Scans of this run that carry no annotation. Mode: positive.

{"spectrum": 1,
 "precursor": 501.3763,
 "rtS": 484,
 "mz_values": [501.3770, 499.3394, 499.2863, 498.2794, 357.2363, 339.2233, 337.2050, 321.2165],
 "intensity_values": [999, 17, 8, 14, 6, 20, 11, 5]}

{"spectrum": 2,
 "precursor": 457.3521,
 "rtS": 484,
 "mz_values": [457.3511, 455.3526, 440.3643, 439.3574, 438.3433, 437.3428, 422.3524, 421.3483, 293.1386, 193.1613, 189.1662, 175.1485, 173.1365, 137.1334, 133.1003, 121.1012],
 "intensity_values": [999, 128, 6, 15, 10, 21, 12, 41, 6, 5, 6, 6, 7, 6, 6, 10]}

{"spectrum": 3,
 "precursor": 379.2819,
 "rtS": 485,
 "mz_values": [379.2855, 355.2187, 338.2092, 337.2062, 320.2010, 319.1968],
 "intensity_values": [51, 136, 204, 999, 87, 195]}

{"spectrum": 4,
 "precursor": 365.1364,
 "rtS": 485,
 "mz_values": [365.1372, 363.2179, 355.2165, 339.2361, 338.2057, 337.2057, 322.2334, 319.1936, 243.1012],
 "intensity_values": [999, 77, 82, 56, 105, 588, 51, 149, 51]}

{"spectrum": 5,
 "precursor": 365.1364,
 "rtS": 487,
 "mz_values": [365.1361, 363.2168, 338.2126, 337.2054, 321.2262, 319.1966, 243.1016],
 "intensity_values": [999, 45, 67, 248, 53, 49, 44]}

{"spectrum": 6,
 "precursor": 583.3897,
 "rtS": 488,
 "mz_values": [583.3928, 581.8842, 581.7233, 581.5239, 581.3856, 581.3232, 580.3781, 277.0968, 251.0801, 221.1387, 210.1166, 188.1033, 177.1128, 166.0919, 144.0787, 133.0870, 124.0834, 89.0611],
 "intensity_values": [999, 10, 45, 46, 25, 27, 18, 14, 12, 14, 13, 39, 54, 33, 40, 47, 12, 35]}

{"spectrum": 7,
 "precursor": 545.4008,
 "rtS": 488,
 "mz_values": [545.4005, 543.3775, 543.3094, 543.2605, 542.9673, 542.6310, 542.4019, 537.8090, 375.2024, 338.1120, 337.1069, 277.0920, 221.1431, 188.1066, 177.1112, 175.0875, 166.0911, 144.0775, 133.0881, 89.0596],
 "intensity_values": [999, 70, 28, 15, 27, 42, 36, 15, 17, 16, 37, 22, 23, 26, 31, 24, 36, 42, 40, 17]}

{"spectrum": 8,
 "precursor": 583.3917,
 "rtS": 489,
 "mz_values": [583.3922, 581.7247, 581.5255, 581.3904, 581.3221, 580.3819, 569.3201, 563.3763, 254.1420, 232.1290, 210.1173, 188.1044, 177.1134, 166.0904, 144.0774, 133.0871, 124.0815, 117.0912, 89.0597],
 "intensity_values": [999, 42, 43, 22, 43, 15, 17, 11, 14, 15, 20, 25, 32, 40, 40, 51, 15, 14, 39]}

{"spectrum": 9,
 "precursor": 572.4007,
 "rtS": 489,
 "mz_values": [570.4044, 569.6528, 569.4819, 569.4011, 569.3192, 569.1603, 505.3329, 365.1383, 337.1041, 232.1300, 221.1380, 188.1042, 177.1131, 166.0896, 144.0782, 142.9406, 133.0866, 89.0602],
 "intensity_values": [513, 144, 277, 999, 455, 158, 153, 134, 171, 151, 168, 312, 420, 469, 424, 169, 552, 296]}

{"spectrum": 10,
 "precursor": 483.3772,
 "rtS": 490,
 "mz_values": [483.3742, 481.3680, 481.3187, 481.2758, 481.1960, 453.3645, 135.1148],
 "intensity_values": [999, 480, 758, 754, 96, 145, 95]}

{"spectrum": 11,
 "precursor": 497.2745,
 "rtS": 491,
 "mz_values": [497.2744, 495.3340, 495.2497, 494.7730, 494.3373, 494.2716, 453.2956, 442.2128, 441.2069, 423.3224, 385.1485, 337.2009, 277.2174, 207.0547, 177.1088],
 "intensity_values": [999, 146, 46, 95, 61, 99, 50, 63, 252, 85, 64, 49, 75, 53, 51]}

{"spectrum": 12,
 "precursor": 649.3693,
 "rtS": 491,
 "mz_values": [647.4654, 647.3852, 635.5258, 635.3519, 635.1921, 634.7581, 634.5563, 634.3564, 634.1534, 419.2261, 338.1096, 337.1047, 254.1427, 232.1299, 221.1356, 221.1221, 210.1172, 199.0954, 188.1039, 177.1133, 166.0913, 144.0789, 133.0863, 89.0600],
 "intensity_values": [543, 150, 188, 151, 237, 223, 340, 311, 326, 151, 206, 999, 283, 260, 185, 152, 277, 140, 409, 564, 571, 542, 638, 372]}

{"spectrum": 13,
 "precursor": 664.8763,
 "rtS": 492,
 "mz_values": [664.8747, 661.5762, 661.4422, 661.3676, 661.1718, 657.3706, 652.3691, 652.1637, 651.9662, 651.7650, 650.0331, 601.3109, 522.5219, 254.1440, 235.7928, 232.1290, 221.1258, 210.1171, 188.1035, 177.1130, 166.0904, 144.0773, 133.0864, 124.0817, 89.0600],
 "intensity_values": [487, 303, 209, 510, 286, 288, 412, 621, 534, 563, 233, 229, 208, 232, 167, 246, 192, 430, 570, 644, 617, 675, 999, 174, 445]}

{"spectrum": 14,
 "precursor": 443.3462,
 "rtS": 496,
 "mz_values": [441.3173, 441.2521, 427.3582, 423.3234, 389.1723, 333.1044, 231.1387, 205.1241, 191.1062, 165.0910, 150.0994, 149.1321, 149.0966, 147.1176, 121.1017],
 "intensity_values": [572, 37, 39, 48, 32, 39, 53, 108, 61, 407, 137, 36, 999, 68, 43]}

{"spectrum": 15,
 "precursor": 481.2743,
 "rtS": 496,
 "mz_values": [481.2691, 479.3297, 479.2612, 478.3440, 465.3326, 463.3103, 443.3103, 425.1911, 424.1985, 423.1958, 367.1365, 150.1010, 149.0943],
 "intensity_values": [356, 364, 999, 94, 104, 101, 92, 71, 85, 495, 193, 73, 162]}

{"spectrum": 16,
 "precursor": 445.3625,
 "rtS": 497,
 "mz_values": [443.3276, 442.3157, 427.3518, 425.3405, 409.3406, 315.1010, 287.1995, 231.1329, 219.1352, 205.1270, 191.1046, 177.0936, 166.0953, 165.0906, 150.0992, 149.0969, 133.1008, 121.1014, 109.0989, 107.0866],
 "intensity_values": [999, 114, 97, 60, 56, 94, 58, 54, 56, 99, 146, 90, 76, 655, 103, 918, 80, 95, 60, 100]}

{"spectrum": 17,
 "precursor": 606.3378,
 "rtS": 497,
 "mz_values": [606.3369, 604.8326, 604.4413, 604.3829, 604.3307, 603.4335, 603.3148, 590.5248, 590.3271, 254.1417, 232.1279, 221.1352, 210.1173, 188.1026, 177.1122, 166.0904, 144.0767, 133.0860, 89.0603],
 "intensity_values": [393, 261, 255, 203, 617, 624, 227, 229, 318, 306, 304, 308, 336, 658, 678, 756, 999, 876, 665]}

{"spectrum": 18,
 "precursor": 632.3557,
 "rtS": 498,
 "mz_values": [630.6819, 630.4069, 629.4493, 620.6786, 620.5115, 620.3426, 616.9387, 616.7395, 616.5378, 232.1299, 221.1350, 210.1161, 188.1030, 177.1130, 166.0905, 144.0776, 133.0858, 124.0819, 89.0592],
 "intensity_values": [467, 213, 405, 260, 372, 232, 362, 527, 272, 456, 224, 492, 576, 697, 748, 999, 684, 215, 383]}

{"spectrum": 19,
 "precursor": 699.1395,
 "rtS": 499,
 "mz_values": [699.1397, 697.4790, 697.3917, 696.9934, 696.7873, 696.5903, 696.3897, 696.1880, 695.9861, 695.7892, 687.9777, 687.5765, 687.3838, 687.1783, 686.9782, 686.7122, 686.5486, 686.3896, 669.9753, 669.7719, 669.5727, 669.3698, 254.1428, 235.7954, 232.1305, 221.1153, 210.1176, 188.1032, 177.1109, 166.0896, 144.0768, 133.0855, 89.0595, 87.0438],
 "intensity_values": [325, 45, 83, 55, 179, 287, 618, 774, 999, 476, 48, 84, 231, 200, 153, 76, 62, 45, 51, 50, 113, 66, 45, 48, 93, 55, 136, 146, 189, 204, 123, 212, 162, 48]}

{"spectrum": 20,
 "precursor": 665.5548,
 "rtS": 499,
 "mz_values": [663.4305, 662.4468, 657.5287, 657.3578, 657.1984, 652.3654, 652.1642, 651.9635, 651.7569, 648.3551, 522.5211, 254.1428, 235.7921, 232.1271, 221.1390, 221.1189, 210.1162, 188.1028, 177.1118, 166.0897, 144.0772, 133.0858, 89.0604],
 "intensity_values": [344, 172, 195, 362, 320, 438, 704, 528, 430, 177, 277, 188, 240, 358, 302, 190, 487, 478, 999, 832, 811, 920, 326]}

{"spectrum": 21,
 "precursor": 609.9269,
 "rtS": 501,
 "mz_values": [608.4047, 608.3351, 608.1365, 607.9359, 607.7335, 607.4023, 599.1308, 598.9992, 598.8374, 598.6664, 598.5010, 598.3316, 254.1401, 232.1272, 221.1355, 210.1156, 188.1026, 177.1107, 166.0901, 144.0773, 133.0854, 89.0594],
 "intensity_values": [160, 593, 823, 999, 697, 207, 276, 116, 141, 118, 147, 120, 223, 126, 120, 252, 249, 414, 442, 495, 544, 285]}

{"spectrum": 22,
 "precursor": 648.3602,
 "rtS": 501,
 "mz_values": [648.3613, 646.4186, 646.0233, 645.6875, 645.4173, 645.3563, 635.5231, 635.3511, 635.1830, 635.0148, 634.7505, 634.5471, 634.3499, 634.1538, 613.3353, 612.4083, 337.1014, 281.1324, 232.1274, 221.1192, 210.1151, 188.1036, 177.1109, 166.0901, 144.0765, 133.0847, 89.0600],
 "intensity_values": [501, 220, 299, 471, 253, 579, 314, 535, 420, 258, 273, 365, 432, 311, 218, 388, 925, 229, 366, 330, 495, 772, 771, 826, 999, 875, 603]}

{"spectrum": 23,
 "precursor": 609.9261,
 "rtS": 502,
 "mz_values": [608.3367, 608.1372, 607.9349, 607.7338, 607.4146, 606.4950, 599.3276, 599.1269, 598.4927, 232.1287, 210.1154, 188.1026, 177.1107, 166.0899, 144.0767, 133.0858, 89.0594],
 "intensity_values": [515, 999, 849, 680, 168, 109, 119, 106, 138, 211, 180, 380, 324, 352, 444, 531, 185]}

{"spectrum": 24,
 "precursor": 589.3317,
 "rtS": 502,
 "mz_values": [587.4069, 586.9866, 586.6523, 586.4318, 572.9101, 569.3074, 254.1404, 232.1289, 221.1345, 210.1161, 188.1016, 177.1132, 166.0888, 144.0774, 133.0858, 89.0594],
 "intensity_values": [999, 134, 182, 115, 65, 64, 127, 81, 69, 148, 186, 183, 282, 345, 347, 121]}

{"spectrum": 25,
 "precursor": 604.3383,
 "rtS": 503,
 "mz_values": [604.3331, 602.3312, 601.9926, 601.6671, 601.4564, 601.3959, 601.3248, 591.4941, 591.3303, 254.1432, 235.7937, 232.1293, 221.1363, 210.1169, 188.1036, 177.1122, 166.0897, 144.0763, 133.0859, 89.0588],
 "intensity_values": [540, 267, 270, 366, 214, 227, 683, 240, 365, 281, 303, 301, 278, 473, 842, 721, 941, 937, 999, 707]}

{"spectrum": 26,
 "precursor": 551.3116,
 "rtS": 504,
 "mz_values": [551.3141, 549.3689, 549.2985, 548.3557, 496.2592, 495.2523, 493.2383, 478.2458, 477.2430, 452.2635, 451.2641, 450.2526, 449.2467, 422.1777, 421.1790, 393.1914, 384.7103, 384.2021, 349.1973, 331.2122, 251.0770, 221.1395, 188.1021, 177.1109, 166.0867, 144.0742, 133.0854],
 "intensity_values": [999, 34, 82, 14, 14, 49, 16, 33, 101, 21, 45, 30, 76, 10, 17, 10, 10, 13, 10, 12, 10, 11, 14, 32, 16, 17, 36]}

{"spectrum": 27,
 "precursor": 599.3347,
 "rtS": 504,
 "mz_values": [599.3308, 597.3911, 591.1619, 569.3080, 254.1394, 232.1284, 221.1338, 210.1172, 188.1022, 177.1120, 166.0891, 144.0760, 133.0850, 89.0600],
 "intensity_values": [999, 403, 224, 217, 303, 457, 250, 418, 710, 981, 827, 760, 944, 525]}

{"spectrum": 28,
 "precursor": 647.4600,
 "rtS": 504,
 "mz_values": [647.4619, 645.6934, 645.3595, 644.6034, 644.3579, 644.1045, 643.8531, 635.3531, 635.1796, 635.0192, 634.7510, 634.5524, 634.3491, 634.1535, 337.1025, 276.1564, 232.1284, 221.1335, 210.1167, 188.1035, 177.1109, 166.0896, 144.0766, 133.0854, 89.0592],
 "intensity_values": [999, 265, 278, 117, 244, 236, 119, 158, 194, 114, 208, 323, 301, 138, 284, 112, 162, 145, 202, 270, 339, 425, 385, 387, 278]}

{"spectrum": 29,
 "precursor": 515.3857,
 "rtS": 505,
 "mz_values": [515.3860, 513.6102, 513.3522, 513.3032, 477.3299, 475.3171, 453.3261, 307.1084, 189.1656, 177.1112],
 "intensity_values": [999, 40, 61, 45, 54, 57, 17, 19, 15, 26]}

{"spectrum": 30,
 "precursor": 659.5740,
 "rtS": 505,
 "mz_values": [657.8672, 657.6927, 657.5322, 657.4466, 657.3651, 657.1983, 657.0302, 650.2026, 650.0302, 649.8622, 643.7557, 643.5548, 643.3561, 643.1560, 642.9573, 635.3430, 375.1931, 331.1721, 254.1416, 232.1291, 221.1364, 210.1146, 188.1025, 177.1113, 166.0891, 144.0764, 133.0859, 124.0814, 89.0601],
 "intensity_values": [184, 321, 637, 999, 887, 776, 336, 134, 135, 184, 115, 242, 342, 442, 292, 109, 109, 113, 178, 215, 147, 205, 345, 384, 641, 430, 513, 136, 418]}

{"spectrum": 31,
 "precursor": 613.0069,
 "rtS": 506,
 "mz_values": [613.0029, 611.4065, 611.3370, 611.0875, 610.8366, 599.3310, 599.1215, 598.9305, 598.8339, 569.3071, 254.1418, 232.1291, 221.1359, 210.1131, 188.1019, 177.1113, 166.0896, 144.0760, 133.0857, 89.0592],
 "intensity_values": [748, 493, 454, 530, 410, 319, 245, 268, 213, 295, 327, 465, 226, 303, 575, 661, 913, 728, 999, 399]}

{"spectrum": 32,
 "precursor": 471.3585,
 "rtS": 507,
 "mz_values": [471.3589, 469.3631, 469.2568, 455.3461, 363.1676, 307.1058, 251.0465, 187.0335, 161.1292, 147.1161, 137.1340],
 "intensity_values": [999, 124, 18, 46, 37, 40, 17, 29, 16, 19, 17]}

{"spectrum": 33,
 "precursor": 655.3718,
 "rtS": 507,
 "mz_values": [655.3628, 653.4199, 652.9603, 652.7654, 652.5620, 652.3610, 652.1602, 651.9603, 651.7579, 643.3530, 643.1561, 643.0201, 642.9560, 642.8558, 642.6891, 642.5186, 642.3571, 625.5441, 338.1031, 337.1024, 309.2754, 232.1281, 210.1148, 188.1017, 177.1107, 166.0892, 144.0761, 133.0852, 89.0591],
 "intensity_values": [241, 114, 104, 203, 375, 999, 969, 983, 351, 275, 264, 99, 169, 86, 163, 159, 120, 92, 115, 114, 128, 110, 164, 253, 241, 218, 306, 299, 147]}

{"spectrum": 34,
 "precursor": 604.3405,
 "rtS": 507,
 "mz_values": [601.9948, 601.6613, 601.3224, 591.4921, 591.3243, 591.1572, 590.3266, 254.1409, 232.1285, 221.1369, 210.1147, 188.1024, 177.1110, 166.0886, 144.0771, 133.0858, 89.0593],
 "intensity_values": [226, 393, 605, 233, 435, 334, 388, 386, 452, 326, 391, 693, 699, 999, 944, 760, 535]}

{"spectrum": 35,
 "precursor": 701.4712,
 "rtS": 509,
 "mz_values": [701.4706, 699.8885, 699.6370, 699.4523, 699.3856, 699.1336, 698.8865, 687.5839, 687.3810, 687.1786, 686.9843, 686.8827, 678.5701, 657.3564, 254.1403, 232.1274, 221.1346, 210.1153, 188.1020, 177.1108, 168.1054, 166.0889, 144.0769, 133.0850, 124.0805, 89.0593],
 "intensity_values": [999, 82, 185, 78, 364, 436, 243, 113, 196, 233, 111, 54, 43, 46, 69, 78, 63, 109, 160, 189, 40, 205, 241, 222, 42, 123]}

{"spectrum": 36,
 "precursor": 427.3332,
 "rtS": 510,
 "mz_values": [427.3345, 425.3417, 339.2188, 158.9614, 149.0942, 109.0986],
 "intensity_values": [999, 23, 36, 35, 122, 21]}

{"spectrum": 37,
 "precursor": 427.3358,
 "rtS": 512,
 "mz_values": [427.3328, 425.3181, 339.2164, 149.1328, 149.0955],
 "intensity_values": [999, 54, 120, 61, 340]}

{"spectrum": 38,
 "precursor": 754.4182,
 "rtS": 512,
 "mz_values": [754.4160, 752.7558, 752.5963, 752.4955, 752.4196, 752.0104, 751.5039, 751.4487, 740.6099, 740.4092, 740.2115, 740.0101, 739.8068, 701.3947, 276.1541, 265.1484, 254.1372, 235.7920, 232.1240, 221.1345, 210.1151, 199.0919, 191.7693, 188.1018, 177.1108, 166.0899, 144.0771, 133.0846, 89.0603],
 "intensity_values": [999, 79, 97, 117, 136, 87, 157, 90, 92, 162, 280, 185, 193, 76, 69, 107, 100, 78, 159, 123, 236, 72, 92, 326, 379, 363, 441, 523, 198]}

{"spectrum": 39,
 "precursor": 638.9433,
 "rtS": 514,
 "mz_values": [637.4282, 636.4785, 636.0203, 635.8444, 635.6794, 635.5149, 635.3486, 628.3401, 628.1755, 628.0092, 627.8433, 626.3458, 625.9431, 625.7411, 625.5378, 625.3466, 613.3326, 254.1389, 232.1257, 221.1331, 221.1168, 210.1155, 188.0997, 177.1108, 166.0891, 144.0751, 133.0846, 89.0593],
 "intensity_values": [357, 271, 344, 474, 740, 999, 716, 281, 524, 546, 503, 273, 399, 818, 632, 480, 347, 426, 503, 276, 280, 311, 690, 782, 809, 985, 962, 330]}

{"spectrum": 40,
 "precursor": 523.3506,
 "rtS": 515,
 "mz_values": [523.3489, 521.3366, 520.2501, 463.2961, 313.2697, 267.1184, 240.9129, 211.0930, 209.0742, 207.1095, 177.1104, 144.0772, 133.0884, 107.0839],
 "intensity_values": [999, 167, 23, 15, 47, 59, 18, 80, 17, 25, 18, 23, 22, 21]}

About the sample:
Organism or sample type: Homo sapiens
Acquired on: impact
Sample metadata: method: C18 reverse phase, positive ESI, Bruker Maxis Impact; extract: methanol-water (1:1); clinical group: type 1 diabetes; material: feces
Data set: SEED Grants - - Fecal
Repository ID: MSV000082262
